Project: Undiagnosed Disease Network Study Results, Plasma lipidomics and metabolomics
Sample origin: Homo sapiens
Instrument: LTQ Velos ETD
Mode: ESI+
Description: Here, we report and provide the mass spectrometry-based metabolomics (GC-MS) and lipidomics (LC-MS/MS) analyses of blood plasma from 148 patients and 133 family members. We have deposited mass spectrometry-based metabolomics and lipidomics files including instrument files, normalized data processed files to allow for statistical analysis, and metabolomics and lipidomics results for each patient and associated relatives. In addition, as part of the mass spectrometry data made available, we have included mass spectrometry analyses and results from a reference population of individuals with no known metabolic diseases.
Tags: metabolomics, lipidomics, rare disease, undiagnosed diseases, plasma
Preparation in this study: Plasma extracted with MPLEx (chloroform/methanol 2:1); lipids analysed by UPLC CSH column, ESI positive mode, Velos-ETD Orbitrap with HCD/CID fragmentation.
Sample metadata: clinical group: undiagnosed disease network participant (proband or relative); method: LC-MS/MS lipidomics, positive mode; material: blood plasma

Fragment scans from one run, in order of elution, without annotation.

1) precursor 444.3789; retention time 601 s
426.3759/100; 427.3806/95; 386.3747/57; 285.2181/47; 357.2738/47; 359.2166/42; 339.1540/23; 219.2672/19; 403.0826/16; 328.2094/16; 388.6856/16; 193.2153/16; 402.0964/15; 271.1966/14; 368.0392/14; 148.0943/13; 362.2784/11; 387.2866/11; 185.1772/11; 346.3525/11; 313.3900/10; 314.2659/10.

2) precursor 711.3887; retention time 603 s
653.4844/100; 629.2457/36; 626.3342/27; 652.5068/27; 651.5685/23; 627.2275/19; 693.5977/17; 692.5128/15; 654.3517/8; 637.5136/7; 675.4495/6; 369.2117/6; 583.3332/6; 667.3348/5; 630.1265/5; 668.4182/5; 680.4912/5; 621.5284/5; 549.5962/4; 608.1596/4; 674.6685/4; 528.6376/4.

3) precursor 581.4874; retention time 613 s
525.1545/100; 563.4227/58; 545.4778/30; 526.2206/24; 523.2675/15; 499.0703/13; 564.3810/13; 496.0946/11; 521.2303/8; 301.2235/7; 497.1264/6; 522.2076/6; 549.4609/6; 572.6791/5; 500.1489/5; 554.8023/5; 546.3090/5; 527.4999/4; 481.2351/4; 562.6140/4; 561.6545/4; 536.9739/4.

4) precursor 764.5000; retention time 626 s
679.3490/100; 764.5101/96; 682.2781/47; 705.3453/46; 683.2423/45; 706.5082/32; 746.3594/29; 645.5753/27; 747.4355/26; 707.5327/22; 680.2129/20; 704.2121/17; 623.4175/13; 644.5670/12; 529.4248/12; 728.9379/11; 732.5746/9; 493.4725/9; 691.9227/8; 720.4401/8; 652.5720/8; 622.2607/7.

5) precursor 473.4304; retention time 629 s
244.1825/100; 286.2019/90; 228.1635/76; 417.1785/55; 198.1653/43; 173.1120/34; 455.3371/26; 340.2978/25; 314.2752/25; 226.1202/25; 209.1308/24; 163.1588/24; 227.2454/22; 181.1566/20; 315.2956/18; 175.1594/18; 193.2237/16; 211.1438/12; 413.1737/12; 191.1343/9; 271.2956/9; 415.1878/9.

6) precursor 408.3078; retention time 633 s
390.3365/100; 326.9472/49; 323.0190/47; 362.3279/44; 348.1325/33; 250.2902/27; 221.2480/26; 391.3720/25; 389.4463/23; 350.1772/23; 321.3137/21; 399.9076/17; 266.2631/17; 334.3067/16; 323.9490/15; 351.1911/15; 220.1640/13; 331.2073/12; 352.1782/11; 372.2756/11; 373.4225/9; 349.1598/9.

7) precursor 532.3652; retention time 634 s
128.9536/100; 371.1640/90; 513.4306/88; 277.2151/55; 153.1490/48; 470.1744/47; 106.9837/46; 104.8556/43; 133.0860/42; 104.9382/42; 202.7674/42; 396.1037/39; 443.2757/39; 406.8604/37.

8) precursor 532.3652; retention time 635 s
515.4321/100; 514.5093/79; 513.4893/52; 496.4894/35; 447.4693/27; 472.3979/21; 474.7689/19; 473.2752/15; 422.3831/12; 469.3280/12; 450.1173/11; 490.3503/9; 451.0947/6; 359.4031/6; 486.5633/6; 471.7395/6; 345.3601/6; 398.4526/6; 375.2999/6; 262.2371/6; 383.3722/6; 524.4999/6.

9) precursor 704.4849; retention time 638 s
184.0096/100; 363.4055/36; 619.2508/20; 623.3823/13; 644.5011/12; 646.5148/12; 622.4859/12; 647.5000/10; 645.4553/9; 687.5338/7; 686.6812/4; 620.4629/4; 584.4852/3; 496.4052/3; 673.6246/3; 506.3689/2; 576.0731/2; 184.8957/2; 651.5602/2.

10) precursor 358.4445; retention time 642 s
341.3362/100; 340.3062/85; 270.1667/19; 296.3420/17; 316.2603/14; 175.0317/13; 294.0760/13; 257.1695/12; 283.1719/10; 288.7696/9; 281.3312/8; 265.3350/7; 241.2960/7; 272.2357/6; 302.1911/5; 128.0726/5; 324.3849/5; 299.3509/4.

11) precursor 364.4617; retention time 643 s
347.3149/100; 346.2731/90; 185.0050/45; 203.1247/36; 309.1870/25; 307.1537/21; 355.1980/19; 304.3089/17; 247.2006/16; 329.3115/12; 306.2683/11; 236.2996/11; 272.3238/10; 274.1730/10; 258.2027/8; 290.3568/8; 221.2732/8; 190.9688/8; 238.2695/8; 331.2624/7; 280.1765/7; 95.0866/7.

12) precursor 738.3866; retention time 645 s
548.2538/100; 720.5547/9; 679.5174/8; 229.1857/6; 184.0521/5; 721.4773/5; 719.5898/4; 656.6511/3; 640.6044/2; 467.7411/2; 400.1736/2.

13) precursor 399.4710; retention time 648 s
299.1424/100; 381.2946/19; 199.0854/18; 311.3294/18; 300.2468/7; 255.2713/4; 382.4274/3; 353.3342/3; 283.2979/2; 339.2269/2; 341.2568/2.

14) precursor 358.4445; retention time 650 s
358.4397/100; 340.3344/37; 341.2227/29; 323.3673/6; 298.3312/5; 324.3610/5; 300.8926/5; 297.3421/5; 325.2646/4; 315.1353/4; 300.2195/3; 156.1370/3; 237.1372/3; 342.3872/3; 235.1587/3; 271.1909/3; 295.9599/2; 255.1084/2; 206.1077/2; 329.1256/2; 275.8685/2; 282.2803/2.

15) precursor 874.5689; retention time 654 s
789.7223/100; 856.7093/75; 792.5569/72; 601.6886/61; 857.9144/46; 790.3606/40; 793.3226/38; 789.0931/38; 814.8426/36; 816.6212/27; 829.9720/22; 568.4318/21; 656.3805/20; 817.6454/19; 758.3846/19; 569.2885/18; 830.9760/17; 791.8903/16; 577.6963/15; 842.4340/13; 734.2264/13; 785.6678/12.

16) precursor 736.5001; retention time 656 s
651.1060/100; 654.3541/45; 676.2678/39; 652.1422/33; 719.5167/32; 678.4593/28; 718.4985/28; 593.3163/27; 692.1786/21; 329.2435/19; 660.5714/19; 655.4114/18; 677.6179/18; 569.1295/18; 700.2745/16; 617.4567/15; 430.1422/15; 649.5619/14; 701.5109/13; 619.4601/12; 482.9412/11; 679.3568/11.

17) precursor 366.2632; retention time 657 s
349.3216/100; 279.1904/85; 348.3747/39; 307.3129/33; 268.3067/10; 306.3043/8; 310.3454/8; 284.2533/7; 308.3392/6; 291.3343/5; 278.3191/5; 205.1468/5; 330.3913/5; 276.3009/5; 321.3073/5; 309.1531/5; 280.9333/5; 247.9893/4; 224.2211/4; 324.3646/4; 325.3268/4; 323.3397/4.

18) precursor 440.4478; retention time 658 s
381.2341/100; 399.1487/93; 423.3853/89; 382.3337/68; 422.2771/62; 358.3306/16; 323.0874/14; 384.1700/11; 380.1993/11; 353.3136/10; 359.0440/10; 328.3472/10; 383.2328/8; 366.2893/7; 355.2093/6; 392.1556/6; 265.2641/5; 325.0455/5; 396.3152/5; 221.1996/5; 297.1661/5; 245.2708/5.

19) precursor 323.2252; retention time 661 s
305.1934/100; 277.1443/17; 279.1448/14; 265.1510/12; 247.2670/12; 264.1910/11; 139.1495/9; 191.0515/9; 306.3319/8; 260.1660/8; 280.9960/8; 263.3143/7; 295.1734/7; 211.2464/6; 207.2111/6; 291.1798/6; 253.3006/5; 180.2343/5; 267.2641/5; 296.2894/5; 175.0858/5; 280.3142/5.

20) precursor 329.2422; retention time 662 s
311.3356/100; 310.7094/43; 312.2999/36; 253.0845/36; 268.7923/29; 137.0316/22; 255.2217/21; 251.0622/17; 271.1932/12; 273.0781/11; 247.1306/10; 270.1820/10; 293.2091/10; 283.2473/9; 174.9027/8; 183.1222/7; 171.1881/6; 248.0665/6; 256.0962/6; 202.0389/5; 181.2117/5; 132.9708/5.

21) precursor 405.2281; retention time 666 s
387.3559/100; 279.2590/46; 293.2730/34; 347.2288/33; 369.2782/33; 263.2794/32; 321.2900/25; 388.1021/23; 322.9462/22; 320.0169/22; 335.2317/21; 307.2202/20; 209.1115/18; 265.1172/16; 345.2384/15; 333.1075/11; 195.0459/10; 251.1825/10; 346.4087/10; 373.4233/10; 292.2549/9; 161.1678/8.

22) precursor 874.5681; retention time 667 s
789.4139/100; 792.4543/55; 815.6318/53; 856.8126/42; 814.5632/34; 601.5878/29; 793.3260/29; 790.4251/25; 731.5762/24; 577.7440/23; 857.7964/23; 816.6038/23; 852.6317/18; 817.5389/18; 811.8912/17; 653.5963/16; 830.4860/16; 779.6163/16; 691.6671/12; 575.8051/11; 590.3461/11; 842.7711/11.

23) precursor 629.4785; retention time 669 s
573.3414/100; 547.1520/73; 611.5533/66; 545.1221/58; 571.3636/40; 569.4619/30; 612.5472/30; 544.1866/29; 574.4844/27; 610.6202/17; 548.2684/16; 585.0501/12; 586.1254/9; 572.1529/8; 529.4476/8; 542.5043/8; 441.1157/7; 602.9578/7; 570.3759/7; 587.1921/7; 543.2000/6; 284.3189/6.

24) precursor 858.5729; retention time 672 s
776.5494/100; 773.3953/90; 840.6718/67; 777.3929/66; 814.4633/45; 364.1237/43; 800.4449/43; 798.5217/37; 799.4483/29; 774.4182/27; 822.5720/23; 308.0111/18; 470.3185/17; 841.6082/16; 840.0522/16; 775.5944/14; 802.5743/12; 796.0083/12; 771.6040/10; 831.7173/10; 761.6725/10; 624.0121/10.

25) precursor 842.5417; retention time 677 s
757.3221/100; 782.4071/52; 760.5221/46; 786.5256/40; 824.6376/37; 761.3337/32; 783.4024/32; 624.4875/31; 785.4183/25; 728.5037/23; 699.5327/22; 784.5939/18; 758.4844/17; 759.5430/14; 810.6512/13; 798.5409/12; 825.7112/11; 604.3973/11; 426.8904/10; 625.5184/9; 780.5454/9; 406.2734/9.

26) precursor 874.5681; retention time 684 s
856.7366/100; 789.4767/79; 793.2534/75; 857.5967/67; 792.2231/65; 601.5809/57; 815.5280/50; 577.5054/42; 575.5278/42; 814.2481/31; 816.4847/31; 704.2304/30; 839.6984/25; 831.2600/25; 818.5638/24; 832.0968/24; 830.2477/21; 734.3358/21; 716.2150/20; 731.5420/20; 848.3941/19; 739.2553/17.

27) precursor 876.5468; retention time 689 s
791.2770/100; 858.6941/92; 859.7920/68; 794.3307/62; 577.4514/62; 603.5380/54; 816.2571/52; 817.4922/46; 818.5162/40; 832.5673/38; 795.2559/36; 841.3256/19; 773.5151/18; 751.5613/15; 725.5299/13; 833.6898/12; 576.3973/12; 845.7908/12; 529.3318/11; 534.6110/10; 691.1920/10; 775.5226/10.

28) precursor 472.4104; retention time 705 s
454.3864/100; 414.4100/79; 412.4090/58; 387.1578/48; 455.4117/47; 417.4028/39; 415.3432/24; 413.3318/23; 385.4121/22; 399.3508/19; 323.7752/15; 388.0845/15; 436.2727/12; 437.4492/12; 409.0509/12; 333.2366/10; 313.2633/10; 391.1060/9; 354.2099/9; 440.4979/9; 429.4781/8; 371.3297/8.

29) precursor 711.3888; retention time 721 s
626.4216/100; 653.3335/28; 454.2931/16; 597.2755/13; 283.1099/13; 128.9539/8; 339.1714/8; 369.1812/5; 313.1188/5; 457.2340/4; 458.2348/4; 337.9456/3; 434.6588/3; 367.2023/3; 164.1818/3; 116.0542/3; 209.8118/2; 627.7810/2; 154.8053/2; 285.1281/2.

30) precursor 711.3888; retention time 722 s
653.3704/100; 626.4255/34; 625.4808/9; 454.2445/6; 652.6781/6; 457.1525/4; 651.2658/4; 693.2993/3; 629.0327/3.

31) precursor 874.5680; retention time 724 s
874.5748/100; 815.4920/86; 601.5648/78; 792.3003/67; 789.3515/65; 856.7031/65; 731.3234/52; 857.8192/50; 814.6357/47; 793.3890/47; 577.6160/40; 830.2708/29; 575.4080/28; 702.4457/27; 707.3654/23; 839.2444/23; 746.4604/22; 812.5947/22; 817.2044/22; 824.6572/19; 757.2803/18; 806.4238/17.

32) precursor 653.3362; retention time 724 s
653.3358/100; 597.2739/55; 541.2115/10; 283.1094/10; 311.1405/9; 367.2031/8; 337.1927/5; 281.1299/5; 227.0468/3; 447.1699/2; 297.1248/2; 229.0986/2; 313.1196/2; 339.1716/2; 369.1824/2; 255.0781/2; 621.3108/1.

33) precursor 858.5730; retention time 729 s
773.5885/100; 798.5826/92; 776.3369/57; 799.6357/54; 772.8732/43; 777.5226/40; 822.4409/39; 814.3065/35; 840.9434/32; 800.5676/32; 756.7280/25; 697.5225/25; 840.1429/25; 841.8246/23; 802.6678/22; 765.4156/20; 801.3220/19; 639.2640/19; 839.2830/17; 718.4742/17; 675.3764/17; 733.6419/16.

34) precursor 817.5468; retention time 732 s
632.2219/100; 576.2236/80; 688.2386/18; 219.0785/9; 817.5568/2.

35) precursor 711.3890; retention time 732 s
626.4207/100; 625.4152/22; 653.3376/17; 626.3190/13; 447.1673/11; 128.9532/9; 391.1107/6; 348.1035/4; 268.7591/4; 223.8215/3; 172.8174/3; 131.0271/3; 491.2967/3.

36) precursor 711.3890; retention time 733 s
653.3723/100; 626.4608/69; 625.4661/21; 624.3970/17; 652.7605/14; 693.2989/7; 629.0302/7; 651.4138/6; 623.3535/5; 459.2507/3; 650.5560/2; 667.9695/2; 622.2906/2; 703.5564/2; 423.3429/2; 673.2621/2.

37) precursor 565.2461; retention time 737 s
509.2025/100; 335.1812/18; 271.2142/10; 453.1580/7; 279.1286/6; 215.1515/4; 241.1774/4.

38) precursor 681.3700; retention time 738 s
622.2441/100; 621.3180/46; 623.2927/14; 639.3674/14; 560.5423/10; 599.2822/6; 335.2061/5; 541.1844/4; 663.3193/4; 596.9856/3; 618.5161/3; 531.2639/3; 514.5760/3; 377.7841/3; 597.8020/3; 636.8790/3; 635.4601/3; 365.1810/2.

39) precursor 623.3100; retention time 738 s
623.3159/100; 434.1571/38; 433.1533/23; 435.1595/12; 147.1168/5; 244.9972/5; 377.0911/5; 378.0948/4; 148.1202/3; 296.1125/2; 321.0283/2; 295.1089/2; 566.2510/2; 510.1849/2; 190.1664/2; 322.0328/1; 189.1635/1; 239.0465/1; 223.0510/1; 246.0010/1; 379.0970/1.

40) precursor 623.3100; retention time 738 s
567.2931/100; 566.3362/47; 434.1765/44; 511.2380/37; 433.1639/29; 510.2337/27; 336.2010/13; 272.2149/11; 435.1562/9; 271.1964/9; 337.2092/8; 335.2059/7; 454.1544/7; 509.1834/6; 377.0893/6; 273.2062/6; 378.1064/5; 242.2137/5; 280.1346/5; 279.1071/5; 241.1925/5; 243.1784/4.

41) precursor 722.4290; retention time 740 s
705.4576/100; 704.4207/67; 637.7367/53; 639.4064/53; 621.4597/45; 641.2694/42; 640.3553/39; 637.0244/34; 625.3381/32; 664.4484/27; 713.5184/27; 703.5701/26; 686.4886/23; 451.3043/18; 663.6160/18; 662.5851/17; 681.2576/17; 433.4326/16; 598.6391/15; 602.5430/14; 539.5069/13; 531.4924/13.

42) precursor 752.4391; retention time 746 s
667.3557/100; 735.5729/46; 694.3171/32; 734.8250/31; 184.0902/24; 670.3785/22; 671.2571/22; 695.3284/21; 709.0121/21; 479.4861/18; 693.4756/18; 481.3615/16; 665.4564/14; 636.3890/14; 692.3765/12; 668.3146/10; 708.2159/8; 627.0593/8; 610.3986/7; 449.3727/7; 482.4343/7; 353.1910/7.

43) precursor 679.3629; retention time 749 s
619.5024/100; 620.4470/74; 618.7396/62; 662.4573/57; 661.4762/52; 594.9501/51; 646.4993/42; 621.4368/35; 660.8362/32; 493.3890/30; 635.3096/29; 389.1557/24; 580.9440/21; 456.7569/20; 593.7421/20; 623.4404/19; 559.1129/18; 339.1497/16; 603.5383/14; 285.1995/14; 629.2703/14; 505.3799/13.

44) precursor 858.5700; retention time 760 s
720.5609/100; 777.4032/47; 773.0861/37; 840.3495/31; 776.3923/31; 798.3754/29; 799.3195/23; 800.5472/17; 797.4814/15; 801.4653/13; 773.7585/12; 748.8306/12; 640.4562/11; 841.3095/10; 814.7112/10; 598.4352/10; 762.8187/9; 758.5634/9; 692.2586/7; 623.3364/7; 219.0062/7; 582.4976/7.

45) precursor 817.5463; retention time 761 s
688.3391/100; 735.4563/32; 799.5009/31; 732.4874/30; 759.4443/28; 744.6208/28; 758.6224/16; 457.3116/14; 733.2270/11; 632.3101/10; 184.0882/10; 773.3820/9; 757.3562/9; 756.4800/9; 800.6385/8; 383.3374/8; 481.3259/6; 736.5632/6; 740.7296/5; 782.6981/5; 743.8925/5; 701.6022/4.

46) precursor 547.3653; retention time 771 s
529.4801/100; 528.4708/55; 530.5524/43; 489.4137/26; 487.1113/20; 419.2535/18; 488.4965/15; 462.0053/14; 464.9661/13; 502.9575/9; 538.8043/7; 466.0850/7; 305.1022/7; 281.2216/7; 462.8620/7; 353.1577/7; 459.5387/6; 371.1510/6; 221.1771/5; 311.1356/5; 393.3392/5; 405.4371/5.

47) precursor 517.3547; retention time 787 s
499.3789/100; 278.3015/18; 473.2712/16; 457.2127/14; 432.3567/12; 459.2611/11; 443.2377/10; 489.5051/10; 481.4935/8; 403.2861/7; 405.3790/6; 458.0410/6; 435.8730/6; 434.9822/5; 391.4294/5; 393.1710/5; 485.4560/5; 500.4342/5; 359.4301/4; 401.3212/4; 219.2686/4; 325.2191/4.

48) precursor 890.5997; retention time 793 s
805.5186/100; 808.4247/68; 809.3534/42; 830.3185/35; 872.7043/33; 832.3824/19; 846.3481/16; 831.1654/16; 882.0289/14; 665.6987/13; 694.8736/12; 745.7648/12; 803.3253/11; 778.0837/11; 847.2572/9; 622.5212/9; 472.3158/9; 859.7760/8; 842.5369/8; 595.8517/8; 591.6208/8; 834.0489/8.

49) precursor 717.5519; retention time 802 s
463.2745/100; 699.4640/51; 184.1031/32; 555.4512/25; 659.4548/21; 658.4849/21; 619.4594/14; 633.1143/14; 657.3054/10; 632.0568/10; 700.5060/10; 635.2425/9; 687.2579/7; 465.3488/7; 617.3477/5; 676.3935/5; 636.2338/4; 597.5884/4; 641.0747/4; 368.9584/3; 442.8781/3; 621.4532/3.

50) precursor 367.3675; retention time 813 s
242.2393/100; 100.0382/18; 349.3304/17; 285.1930/15; 243.2658/8; 350.2735/6; 307.1038/5; 280.1936/3; 279.2269/3; 283.1133/2; 311.2999/2.

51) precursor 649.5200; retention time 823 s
184.0082/100; 185.0036/38; 186.0816/18; 631.4787/14; 564.2840/2; 589.2604/2.

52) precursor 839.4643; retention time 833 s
286.9968/100; 569.2318/5; 720.6033/5; 821.6231/3; 287.6875/2.

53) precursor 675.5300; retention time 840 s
184.0025/100; 184.9780/33; 185.9900/14; 657.4923/14; 338.3033/3.

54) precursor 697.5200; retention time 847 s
514.4497/100; 638.4415/51; 513.4463/41; 512.4423/17; 146.9816/17; 637.4407/12; 184.0730/9; 615.3922/6; 697.5112/4; 234.9179/3; 128.9531/3; 186.9112/3; 474.4557/2; 492.4718/2; 329.0203/2.

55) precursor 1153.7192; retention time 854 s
1095.6169/100; 1111.0222/95; 1073.5417/85; 1093.6084/65; 1122.7173/59; 1068.4746/58; 1069.4447/51; 700.6429/50; 1085.2909/47; 1110.4092/45; 1102.6334/44; 875.3528/42; 1115.8088/36; 740.2000/35; 862.7222/34; 1117.3385/32; 1053.4711/29; 1088.5938/29; 1071.7589/29; 983.2125/29; 1121.7168/28; 993.8641/27.

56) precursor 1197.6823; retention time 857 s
336.0663/100; 884.6049/49; 1197.6785/11; 1179.6709/10; 132.9870/4; 704.5447/4; 226.0684/3.

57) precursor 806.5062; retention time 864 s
588.2685/100; 806.5015/74; 370.1100/59; 241.0885/9; 589.2620/6.

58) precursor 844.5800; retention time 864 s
759.2767/100; 784.8459/90; 826.6910/87; 785.5230/47; 827.4559/36; 745.0494/33; 625.2202/33; 786.4526/30; 796.6650/30; 761.8831/29; 717.4302/29; 760.2031/28; 588.1935/24; 822.0605/23; 718.6435/21; 222.9243/18; 222.0569/17; 762.7064/17; 675.4405/16; 184.1748/15; 783.7206/15; 520.7027/12.

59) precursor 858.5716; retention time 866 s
640.2310/100; 840.6296/50; 798.7145/45; 799.6162/42; 422.3301/37; 673.5943/34; 836.4282/30; 755.5449/27; 715.5193/27; 696.7278/25; 639.1878/24; 776.5629/24; 765.8507/23; 773.4020/21; 622.4495/18; 641.2548/18; 534.5533/18; 822.7933/17; 669.5563/16; 814.9202/16; 584.7804/16; 849.0616/15.

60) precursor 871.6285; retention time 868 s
219.2019/100; 786.4639/76; 811.5305/51; 789.4575/41; 812.6998/34; 813.5146/32; 827.2495/28; 728.0620/18; 753.3047/18; 755.4688/16; 609.4580/14; 853.6107/14; 787.2795/13; 669.4540/11; 863.0754/11; 854.7385/9; 610.9630/9; 783.6547/9; 653.5999/8; 780.9886/8; 797.5132/8; 840.8021/8.
